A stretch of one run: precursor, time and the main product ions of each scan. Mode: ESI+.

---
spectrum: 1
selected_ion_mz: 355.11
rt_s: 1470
msms:
  - [165.9908, 2580]
  - [229.0077, 5531]
  - [242.0658, 4035]
  - [243.0058, 5661]
  - [246.9785, 4175]
  - [261.0145, 3568]
  - [313.2391, 9999]
  - [314.2341, 2554]
  - [331.1485, 2536]
  - [337.0593, 7757]

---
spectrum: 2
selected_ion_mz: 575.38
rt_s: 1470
msms:
  - [503.4187, 1655]
  - [517.1620, 3816]
  - [529.5073, 2153]
  - [530.3778, 2047]
  - [531.2032, 3111]
  - [539.1467, 2272]
  - [557.1315, 9999]
  - [558.1352, 2278]
  - [560.3309, 1461]
  - [565.7302, 1508]

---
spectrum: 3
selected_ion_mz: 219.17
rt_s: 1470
msms:
  - [151.0556, 679]
  - [160.9903, 1126]
  - [163.1590, 1542]
  - [169.0842, 593]
  - [177.0768, 2046]
  - [189.0586, 632]
  - [191.1053, 2317]
  - [201.1006, 5668]
  - [201.8629, 1925]
  - [203.0700, 9999]

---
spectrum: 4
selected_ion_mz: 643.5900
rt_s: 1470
msms:
  - [257.1844, 3386]
  - [301.0527, 2844]
  - [464.7795, 3759]
  - [481.2408, 3022]
  - [581.3589, 5004]
  - [600.1365, 2944]
  - [624.9225, 5497]
  - [625.5953, 9999]
  - [626.1451, 5024]
  - [626.6454, 5317]

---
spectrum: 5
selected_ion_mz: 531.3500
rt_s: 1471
msms:
  - [331.1730, 2166]
  - [403.3041, 1606]
  - [423.0574, 1254]
  - [449.1071, 1131]
  - [473.4867, 1007]
  - [486.2191, 1509]
  - [495.1921, 943]
  - [499.1669, 1396]
  - [503.0023, 2503]
  - [513.2319, 9999]

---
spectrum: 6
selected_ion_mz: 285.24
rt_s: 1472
msms:
  - [215.0044, 689]
  - [225.2752, 655]
  - [225.9930, 757]
  - [227.2892, 1046]
  - [241.1623, 646]
  - [243.2292, 819]
  - [249.1596, 2815]
  - [257.1331, 1041]
  - [267.0620, 9999]
  - [268.0501, 1345]

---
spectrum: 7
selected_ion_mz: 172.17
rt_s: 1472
msms:
  - [59.9107, 433]
  - [71.9598, 562]
  - [88.9541, 1465]
  - [89.9847, 1188]
  - [112.0067, 680]
  - [130.0918, 9999]
  - [130.9552, 1010]
  - [153.9515, 1520]
  - [155.1332, 526]

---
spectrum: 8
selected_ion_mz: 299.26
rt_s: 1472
msms:
  - [240.1169, 1017]
  - [249.1239, 718]
  - [253.1760, 1197]
  - [253.9022, 682]
  - [257.0141, 781]
  - [263.1746, 1005]
  - [267.0592, 1339]
  - [271.1898, 1361]
  - [281.0759, 9999]
  - [282.0046, 2416]

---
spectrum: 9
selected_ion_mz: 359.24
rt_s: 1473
msms:
  - [261.1205, 1183]
  - [265.2997, 812]
  - [281.1453, 988]
  - [289.2119, 906]
  - [313.0344, 1548]
  - [315.1177, 905]
  - [323.2439, 1889]
  - [340.3374, 791]
  - [341.1903, 9999]
  - [342.2086, 2140]

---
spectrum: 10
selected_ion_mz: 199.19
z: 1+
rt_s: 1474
msms:
  - [94.9220, 1645]
  - [96.0358, 1465]
  - [96.8945, 2402]
  - [107.9545, 1503]
  - [121.9682, 1564]
  - [139.0865, 1564]
  - [152.9200, 1842]
  - [156.9478, 3385]
  - [163.1070, 1658]
  - [181.0825, 9999]

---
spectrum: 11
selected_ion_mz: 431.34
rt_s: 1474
msms:
  - [329.3793, 546]
  - [357.1381, 545]
  - [369.1998, 763]
  - [371.1093, 1033]
  - [387.3723, 721]
  - [389.1633, 559]
  - [395.1981, 965]
  - [398.9537, 554]
  - [413.1461, 9999]
  - [414.1860, 1337]

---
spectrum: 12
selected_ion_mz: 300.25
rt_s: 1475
msms:
  - [89.8854, 9999]
  - [228.2733, 1597]
  - [240.2636, 1573]
  - [241.0581, 2038]
  - [254.0845, 2790]
  - [255.1145, 1362]
  - [256.1254, 1808]
  - [272.1959, 2849]
  - [282.1360, 8285]
  - [283.0588, 2951]

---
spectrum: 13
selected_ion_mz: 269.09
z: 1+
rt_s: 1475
msms:
  - [193.9900, 4013]
  - [194.9843, 9999]
  - [223.0361, 637]
  - [251.1430, 1880]
  - [252.1024, 495]

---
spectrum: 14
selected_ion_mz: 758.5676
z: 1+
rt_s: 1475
msms:
  - [383.3266, 2551]
  - [442.2943, 4157]
  - [660.0635, 4982]
  - [677.8206, 9999]
  - [684.6404, 2822]
  - [691.4238, 2495]
  - [723.0545, 2878]
  - [739.9666, 6747]
  - [741.2902, 4855]
  - [749.1475, 3481]

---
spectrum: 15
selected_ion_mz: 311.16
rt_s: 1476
msms:
  - [119.0074, 2164]
  - [130.9751, 1794]
  - [157.0240, 9145]
  - [174.9812, 9999]
  - [265.1797, 1127]
  - [269.1995, 878]
  - [275.0420, 1114]
  - [283.2027, 1028]
  - [293.1380, 7802]
  - [294.0579, 1935]

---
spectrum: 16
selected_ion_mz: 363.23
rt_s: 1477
msms:
  - [230.1489, 1139]
  - [309.2593, 9999]
  - [330.9864, 768]
  - [345.0042, 3315]

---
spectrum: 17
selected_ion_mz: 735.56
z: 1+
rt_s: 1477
msms:
  - [387.2578, 4938]
  - [398.9860, 3010]
  - [442.1562, 5331]
  - [466.1582, 5937]
  - [479.2236, 4248]
  - [520.4072, 4050]
  - [588.8421, 4826]
  - [667.3326, 3005]
  - [716.9759, 9999]
  - [717.8496, 4189]

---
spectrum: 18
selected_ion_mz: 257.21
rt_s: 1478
msms:
  - [189.1478, 483]
  - [198.1475, 422]
  - [207.1110, 3288]
  - [215.0401, 548]
  - [225.0715, 9999]
  - [229.0852, 610]
  - [239.1342, 3928]
  - [240.2220, 653]

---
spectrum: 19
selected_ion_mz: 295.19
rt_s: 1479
msms:
  - [237.0541, 970]
  - [239.0722, 696]
  - [249.2512, 1307]
  - [250.0250, 749]
  - [251.2994, 699]
  - [253.0339, 1189]
  - [259.1044, 1059]
  - [267.0363, 1379]
  - [277.1361, 9999]
  - [278.1839, 862]

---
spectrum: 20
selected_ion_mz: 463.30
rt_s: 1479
msms:
  - [199.0372, 2334]
  - [335.1974, 2194]
  - [337.2536, 8701]
  - [338.2939, 2365]
  - [362.8555, 1666]
  - [374.8304, 1421]
  - [377.1841, 3129]
  - [405.2897, 3637]
  - [427.0727, 2125]
  - [445.1012, 9999]

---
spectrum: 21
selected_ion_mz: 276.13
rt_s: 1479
msms:
  - [190.1631, 1643]
  - [202.0964, 2327]
  - [220.1701, 1480]
  - [230.2249, 2554]
  - [233.2067, 1331]
  - [234.2153, 1861]
  - [248.1871, 1810]
  - [257.2278, 2698]
  - [258.0790, 9999]
  - [259.1243, 2112]

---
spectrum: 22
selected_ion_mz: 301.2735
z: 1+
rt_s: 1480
msms:
  - [240.9645, 793]
  - [245.1469, 1352]
  - [246.2338, 1086]
  - [255.1944, 2137]
  - [257.0913, 846]
  - [260.1342, 787]
  - [265.2310, 1636]
  - [273.0917, 1379]
  - [283.0346, 9999]
  - [284.2478, 2160]

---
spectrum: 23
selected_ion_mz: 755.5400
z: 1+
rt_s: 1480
msms:
  - [508.1541, 456]
  - [572.3779, 2900]
  - [695.5301, 853]
  - [696.3707, 9999]
  - [728.2322, 524]
  - [737.0211, 1023]

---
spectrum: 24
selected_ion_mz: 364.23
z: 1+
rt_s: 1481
msms:
  - [230.1907, 1300]
  - [248.1476, 729]
  - [309.2408, 656]
  - [310.2027, 9999]
  - [328.2960, 432]
  - [332.0934, 535]
  - [345.1275, 572]
  - [346.1885, 4746]
  - [347.2056, 700]

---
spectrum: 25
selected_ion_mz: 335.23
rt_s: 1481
msms:
  - [203.1308, 745]
  - [271.1880, 1316]
  - [281.2340, 965]
  - [289.1201, 1492]
  - [290.1330, 690]
  - [291.1712, 1066]
  - [298.9828, 1404]
  - [307.0970, 806]
  - [317.1104, 9999]
  - [318.2114, 2232]

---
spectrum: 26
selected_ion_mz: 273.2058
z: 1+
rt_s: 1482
msms:
  - [185.0093, 609]
  - [199.0372, 4787]
  - [217.0582, 777]
  - [241.0278, 9999]
  - [255.1539, 1116]
  - [259.1011, 1186]

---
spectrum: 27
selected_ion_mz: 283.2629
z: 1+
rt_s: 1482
msms:
  - [157.1041, 509]
  - [171.1169, 576]
  - [185.0546, 541]
  - [199.0154, 715]
  - [213.0557, 571]
  - [227.1114, 737]
  - [241.0712, 665]
  - [247.2210, 1944]
  - [255.2387, 528]
  - [265.1750, 9999]

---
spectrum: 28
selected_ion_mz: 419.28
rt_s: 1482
msms:
  - [171.1156, 876]
  - [265.2558, 1297]
  - [293.0866, 9999]
  - [359.4128, 923]
  - [361.3825, 974]
  - [363.1107, 1124]
  - [375.3469, 1048]
  - [391.0016, 881]
  - [401.1232, 8276]
  - [402.0270, 1776]

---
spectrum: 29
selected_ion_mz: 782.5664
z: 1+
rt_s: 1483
msms:
  - [486.1703, 1400]
  - [547.9756, 3405]
  - [567.0049, 1803]
  - [677.6555, 1865]
  - [736.9811, 3935]
  - [739.6234, 4526]
  - [745.9995, 3271]
  - [753.7058, 7045]
  - [764.3635, 9999]
  - [765.0276, 3335]

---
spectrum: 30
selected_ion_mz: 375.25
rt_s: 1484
msms:
  - [249.2154, 4233]
  - [317.1648, 1155]
  - [329.2018, 1067]
  - [330.2852, 1135]
  - [330.9886, 2229]
  - [339.2286, 2071]
  - [347.0883, 1053]
  - [357.1402, 9999]
  - [358.2080, 2541]
  - [375.2466, 5561]

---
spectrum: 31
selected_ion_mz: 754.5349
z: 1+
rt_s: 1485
msms:
  - [571.4091, 1788]
  - [695.2787, 9999]

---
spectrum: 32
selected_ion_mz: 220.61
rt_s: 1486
msms:
  - [163.0899, 1336]
  - [164.9896, 1650]
  - [173.9082, 1633]
  - [176.1318, 2829]
  - [178.1506, 3987]
  - [179.0135, 2398]
  - [192.0980, 3016]
  - [202.0832, 9999]
  - [203.0970, 9583]
  - [204.2272, 4359]

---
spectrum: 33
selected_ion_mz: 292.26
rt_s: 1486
msms:
  - [219.1290, 9999]
  - [246.1170, 822]
  - [260.1351, 430]
  - [264.0008, 422]
  - [274.1324, 2289]
  - [275.0513, 690]

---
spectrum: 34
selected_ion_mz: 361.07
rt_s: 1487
msms:
  - [204.0599, 1398]
  - [205.0707, 5258]
  - [233.0954, 9999]
  - [234.1281, 2396]
  - [258.8283, 782]
  - [317.1906, 736]
  - [325.2172, 712]
  - [333.2320, 743]
  - [342.2083, 1919]
  - [343.1134, 4387]

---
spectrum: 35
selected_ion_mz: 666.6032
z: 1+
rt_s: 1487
msms:
  - [466.8162, 3303]
  - [574.7914, 4196]
  - [598.6653, 2695]
  - [603.4323, 2651]
  - [608.0649, 4733]
  - [633.6216, 4060]
  - [637.2881, 3056]
  - [648.1372, 9604]
  - [649.3385, 9999]
  - [656.8308, 3095]

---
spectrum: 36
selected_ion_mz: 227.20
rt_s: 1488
msms:
  - [98.8916, 607]
  - [135.1486, 633]
  - [143.1789, 923]
  - [159.0376, 2370]
  - [168.0091, 738]
  - [185.1218, 1214]
  - [195.0858, 529]
  - [199.1861, 1689]
  - [209.1228, 9999]
  - [210.2002, 656]

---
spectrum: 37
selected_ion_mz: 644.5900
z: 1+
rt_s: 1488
msms:
  - [332.1422, 3762]
  - [484.3016, 4272]
  - [507.4462, 2832]
  - [514.1226, 6630]
  - [539.9038, 2959]
  - [548.5460, 2832]
  - [553.0014, 4772]
  - [600.3929, 2890]
  - [626.6653, 6337]
  - [627.2741, 9999]

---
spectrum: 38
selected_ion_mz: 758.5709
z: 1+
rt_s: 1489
msms:
  - [296.0963, 1577]
  - [349.3469, 1499]
  - [502.9492, 1415]
  - [639.6633, 1733]
  - [683.6481, 1405]
  - [701.5074, 4609]
  - [703.3201, 1755]
  - [703.8958, 1559]
  - [723.5923, 4455]
  - [741.2609, 9999]

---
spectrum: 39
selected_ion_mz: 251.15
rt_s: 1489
msms:
  - [179.0489, 1755]
  - [189.1591, 1549]
  - [191.0915, 3454]
  - [192.0222, 1832]
  - [200.1629, 2179]
  - [205.0474, 5722]
  - [217.0476, 2697]
  - [218.0907, 2273]
  - [223.2175, 1510]
  - [233.0873, 9999]

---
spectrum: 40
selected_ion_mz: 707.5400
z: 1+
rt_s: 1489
msms:
  - [403.9054, 2296]
  - [501.9536, 2768]
  - [507.0441, 2732]
  - [596.3202, 2267]
  - [627.0382, 3347]
  - [628.0901, 7944]
  - [663.6900, 3283]
  - [689.0942, 8803]
  - [689.6448, 2265]
  - [690.3317, 9999]

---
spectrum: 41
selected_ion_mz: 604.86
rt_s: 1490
msms:
  - [476.9416, 2185]
  - [477.4951, 4384]
  - [533.5225, 2541]
  - [545.4719, 2939]
  - [558.2361, 4140]
  - [559.3227, 2876]
  - [562.2836, 2942]
  - [569.1847, 3899]
  - [586.3493, 8739]
  - [587.3019, 9999]

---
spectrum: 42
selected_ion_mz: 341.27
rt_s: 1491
msms:
  - [174.1206, 9999]
  - [237.2271, 1187]
  - [281.1216, 1017]
  - [295.1038, 1428]
  - [296.2004, 1225]
  - [304.9978, 1700]
  - [313.2505, 1634]
  - [323.1110, 6874]
  - [324.2249, 2264]
  - [326.1758, 1215]

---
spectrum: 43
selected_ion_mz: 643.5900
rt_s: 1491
msms:
  - [507.2466, 1764]
  - [508.1774, 1788]
  - [515.2888, 2629]
  - [526.4340, 1658]
  - [532.3900, 1772]
  - [584.9769, 2254]
  - [598.5642, 2209]
  - [599.2418, 2888]
  - [625.1339, 9999]
  - [625.8887, 3154]

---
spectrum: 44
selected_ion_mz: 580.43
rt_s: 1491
msms:
  - [498.5179, 903]
  - [501.2039, 903]
  - [536.0782, 1373]
  - [537.2522, 1050]
  - [545.3384, 1481]
  - [562.2623, 9999]
  - [562.9282, 895]
  - [563.4316, 1323]
  - [564.2321, 2324]
  - [571.4037, 1045]

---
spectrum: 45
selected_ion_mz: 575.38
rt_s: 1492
msms:
  - [186.9617, 2220]
  - [375.3208, 2685]
  - [414.9453, 2145]
  - [447.4125, 3781]
  - [460.7239, 4159]
  - [529.9667, 2240]
  - [531.2923, 2721]
  - [546.9327, 2125]
  - [557.1099, 9999]
  - [558.1351, 1928]

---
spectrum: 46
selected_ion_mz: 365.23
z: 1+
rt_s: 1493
msms:
  - [291.1915, 1511]
  - [307.0003, 481]
  - [309.1586, 7587]
  - [318.9572, 620]
  - [329.2320, 489]
  - [333.1484, 618]
  - [347.0684, 9999]
  - [348.1119, 416]

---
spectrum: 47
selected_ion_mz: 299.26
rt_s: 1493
msms:
  - [239.1477, 466]
  - [253.1250, 1012]
  - [255.0943, 546]
  - [257.0832, 1120]
  - [263.3100, 1147]
  - [267.0197, 677]
  - [271.1006, 521]
  - [272.0948, 610]
  - [281.1268, 9999]
  - [282.1529, 525]

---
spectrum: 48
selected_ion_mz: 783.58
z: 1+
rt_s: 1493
msms:
  - [482.2757, 3093]
  - [532.4075, 5236]
  - [607.0588, 5380]
  - [639.4150, 3266]
  - [651.2353, 3548]
  - [709.5873, 9999]
  - [730.8216, 5634]
  - [741.3881, 5826]
  - [747.2382, 3787]
  - [750.9320, 4362]

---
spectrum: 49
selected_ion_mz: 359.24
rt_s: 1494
msms:
  - [299.0909, 1436]
  - [301.0036, 1716]
  - [303.2406, 1704]
  - [313.3102, 1694]
  - [315.1596, 2408]
  - [323.1065, 1464]
  - [330.3109, 1405]
  - [340.2975, 2542]
  - [341.1379, 9999]
  - [342.0781, 2532]

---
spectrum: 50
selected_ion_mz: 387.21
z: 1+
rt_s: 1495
msms:
  - [349.2012, 9999]
  - [351.0355, 900]
  - [369.1036, 1008]
  - [370.0681, 444]

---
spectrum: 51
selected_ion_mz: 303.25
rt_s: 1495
msms:
  - [230.8160, 428]
  - [275.1196, 416]
  - [285.2005, 9999]
  - [286.1822, 621]

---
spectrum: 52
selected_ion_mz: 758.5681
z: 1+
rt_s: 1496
msms:
  - [494.0638, 1782]
  - [608.0469, 1517]
  - [644.7137, 1878]
  - [690.7656, 1634]
  - [696.4659, 1964]
  - [699.9789, 2228]
  - [721.0886, 1847]
  - [721.9584, 2141]
  - [740.3499, 9999]
  - [741.0234, 2374]

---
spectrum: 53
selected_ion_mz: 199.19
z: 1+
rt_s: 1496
msms:
  - [81.0191, 3464]
  - [82.9814, 2985]
  - [98.0195, 1900]
  - [111.0054, 2041]
  - [111.9415, 1870]
  - [129.0179, 1956]
  - [153.8958, 1885]
  - [157.0065, 5065]
  - [171.0933, 2811]
  - [181.1073, 9999]

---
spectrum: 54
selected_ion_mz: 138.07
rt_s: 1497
msms:
  - [95.9429, 9999]
  - [97.0585, 3086]
  - [109.9912, 958]
  - [119.8453, 1102]

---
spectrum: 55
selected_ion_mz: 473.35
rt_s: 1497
msms:
  - [376.0845, 649]
  - [413.2797, 7446]
  - [427.0493, 1357]
  - [429.1976, 1714]
  - [430.1385, 1369]
  - [431.1739, 9999]
  - [437.2155, 2047]
  - [445.1940, 732]
  - [455.1610, 6435]
  - [455.8774, 1267]

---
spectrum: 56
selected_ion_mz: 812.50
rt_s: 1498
msms:
  - [460.6994, 461]
  - [754.4674, 9999]
  - [769.0618, 491]
  - [794.1904, 1171]

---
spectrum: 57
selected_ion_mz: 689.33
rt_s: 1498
msms:
  - [338.4146, 3745]
  - [373.3553, 4921]
  - [382.4231, 4108]
  - [416.2135, 3884]
  - [501.4023, 3679]
  - [507.3038, 2915]
  - [554.2474, 2683]
  - [652.4636, 2981]
  - [670.7938, 9999]
  - [671.6487, 3454]

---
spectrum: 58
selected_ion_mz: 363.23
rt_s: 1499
msms:
  - [156.0978, 725]
  - [230.1398, 6713]
  - [235.2690, 969]
  - [277.1290, 793]
  - [309.2562, 7187]
  - [317.1244, 1445]
  - [319.2694, 1098]
  - [345.1840, 9999]
  - [346.2554, 1571]
  - [347.9803, 778]

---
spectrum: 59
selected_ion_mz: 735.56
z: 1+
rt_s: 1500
msms:
  - [455.3181, 3543]
  - [629.0320, 2876]
  - [655.1751, 3022]
  - [667.2307, 9999]
  - [676.9714, 3368]
  - [690.8120, 3298]
  - [692.8600, 2864]
  - [695.6815, 2868]
  - [717.0703, 8246]
  - [718.2328, 3557]

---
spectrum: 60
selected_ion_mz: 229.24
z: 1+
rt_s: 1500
msms:
  - [87.9309, 2724]
  - [101.9042, 3106]
  - [102.9851, 3187]
  - [115.9353, 2946]
  - [131.1598, 2980]
  - [169.9972, 2387]
  - [187.0620, 3467]
  - [192.9987, 2690]
  - [201.1638, 2998]
  - [211.0308, 9999]

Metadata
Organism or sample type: Spheciospongia vesparium
Mass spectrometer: 7T LTQ FT Ultra, Thermo Fisher Scientific
Treatment: exhalent seawater
Method: reverse phase LC, positive ESI, FT-ICR
Material: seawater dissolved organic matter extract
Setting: near-shore hard bottom reef
Study: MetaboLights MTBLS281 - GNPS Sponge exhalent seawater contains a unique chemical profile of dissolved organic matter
